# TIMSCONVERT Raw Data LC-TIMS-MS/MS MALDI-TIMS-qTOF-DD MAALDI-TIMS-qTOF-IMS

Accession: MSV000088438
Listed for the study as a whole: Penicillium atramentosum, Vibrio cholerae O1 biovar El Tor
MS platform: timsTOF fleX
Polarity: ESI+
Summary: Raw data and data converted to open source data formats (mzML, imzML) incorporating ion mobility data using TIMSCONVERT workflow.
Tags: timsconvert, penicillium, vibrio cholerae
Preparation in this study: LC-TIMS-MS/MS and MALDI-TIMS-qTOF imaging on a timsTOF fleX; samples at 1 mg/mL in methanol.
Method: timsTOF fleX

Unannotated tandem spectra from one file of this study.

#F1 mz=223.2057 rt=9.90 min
DOMINANT [>20%]: 95.0869 96.0617 99.0805 107.0869 107.0886 125.0980 125.0998 125.1033 153.1304 223.2079
MINOR [<5%]: 125.1104

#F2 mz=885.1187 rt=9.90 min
DOMINANT [>20%]: 101.0581 101.0963 101.1026 103.0777 110.0391 117.0911 117.0962 131.0910 131.1091 133.0852 133.0888 141.0904 145.1226 145.1264 177.1126 209.1208 301.7205 345.7578 393.2887 484.3239 512.3663 515.3431 615.7568 636.9584 865.2458 865.9386 881.5916 885.1094

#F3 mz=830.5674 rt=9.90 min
DOMINANT [>20%]: 101.0613 101.0994 103.0777 109.0765 117.0928 117.0945 127.0409 131.0910 133.0888 145.1245 145.1264 147.1283 175.0974 189.1530 221.1351 238.1685 278.7052 292.7086 300.7112 300.7222 351.7603 359.7542 363.2394 373.7686 446.3100 447.8170 459.3268 504.3391

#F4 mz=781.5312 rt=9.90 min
DOMINANT [>20%]: 101.0963 101.0994 101.1010 103.0761 131.1073 133.0852 133.0870 145.1207 145.1245 179.1204 228.1790 247.1929 329.7394 338.7328 381.2787 483.3124 584.9119 626.0775 669.7752
INTERMEDIATE [5-20%]: 117.0928 129.0921 147.1379 266.1962 285.7188 305.2415 308.2305 326.8961 413.7941

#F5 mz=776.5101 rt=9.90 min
DOMINANT [>20%]: 101.0613 101.0994 103.0761 131.1091 133.0888 145.1245 145.1283 147.1034 177.1147 189.1508 191.1294 205.1453 774.1867 774.5165 774.5341 774.8552 774.8640 776.5100
INTERMEDIATE [5-20%]: 134.0916 292.2195 374.2422

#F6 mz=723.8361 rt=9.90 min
DOMINANT [>20%]: 101.0963 101.0979 103.0777 124.0820 131.1109 133.0852 133.0870 133.0888 145.1245 145.1264 147.1034 175.1329 189.1508 204.1732 329.8944 336.7493 371.9347 372.9258 373.9183 388.2935 402.2773 408.4975 454.3381 454.7154 471.3187 502.8497 599.9160 723.8436

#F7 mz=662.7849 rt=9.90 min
DOMINANT [>20%]: 101.0613 101.0963 101.0979 101.0994 103.0745 103.0761 103.0777 117.0911 129.0939 133.0870 133.0888 145.1226 145.1245 145.1264 147.1034 147.1053 161.1186 177.1126 177.1168 189.1508 191.1294 191.1337 203.1651 337.2570 337.9131 659.8010
INTERMEDIATE [5-20%]: 129.0921 391.2824

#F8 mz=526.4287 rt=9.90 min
DOMINANT [>20%]: 133.0852 133.0870 177.1147 327.2019 327.2048 328.2089 328.2146 427.2452 509.4053 509.4089 509.4124
INTERMEDIATE [5-20%]: 100.0756 107.0869 123.1193 133.0651 133.0888 283.1761 286.9220 290.1566 325.1670 333.2063 335.1736 362.1981 365.3115 490.1456 493.2888 526.4261 526.4297

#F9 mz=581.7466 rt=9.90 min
DOMINANT [>20%]: 101.0613 101.0979 101.0994 103.0761 103.0777 104.0797 115.0769 117.0928 129.0921 133.0870 133.0907 145.1264 147.1015 147.1034 147.1053 189.1486 191.1316 203.1651 244.8185 250.1909 263.7037 288.1976 296.1876 303.8818 307.7258 314.7399 330.7503
INTERMEDIATE [5-20%]: 559.3877

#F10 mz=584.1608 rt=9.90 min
DOMINANT [>20%]: 101.0613 101.0979 103.0761 104.0797 133.0870 145.1245 190.1257 261.2102 263.7037 263.7063 279.8725 286.7079 296.6964 300.7167 310.2090 319.2358 321.7480 323.7210 342.9222 349.0064 359.2508 366.2756 373.7716 379.2388 388.2780 404.0510 412.3520 495.8507

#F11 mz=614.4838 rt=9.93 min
DOMINANT [>20%]: 125.1369 133.0888 177.1147 271.2632 416.2697 597.4645 614.4791 614.4830 614.4869 614.4909
INTERMEDIATE [5-20%]: 415.7122 522.2647 523.2800 597.4606 597.4838 598.4576
MINOR [<5%]: 538.3380 581.4468 597.4684

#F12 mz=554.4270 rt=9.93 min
DOMINANT [>20%]: 255.2352 537.4034 538.4077 554.4279
INTERMEDIATE [5-20%]: 133.0888 256.2384 539.4128
MINOR [<5%]: 95.0869 177.1147 221.1445 257.2437 387.3133 431.3379 539.4055
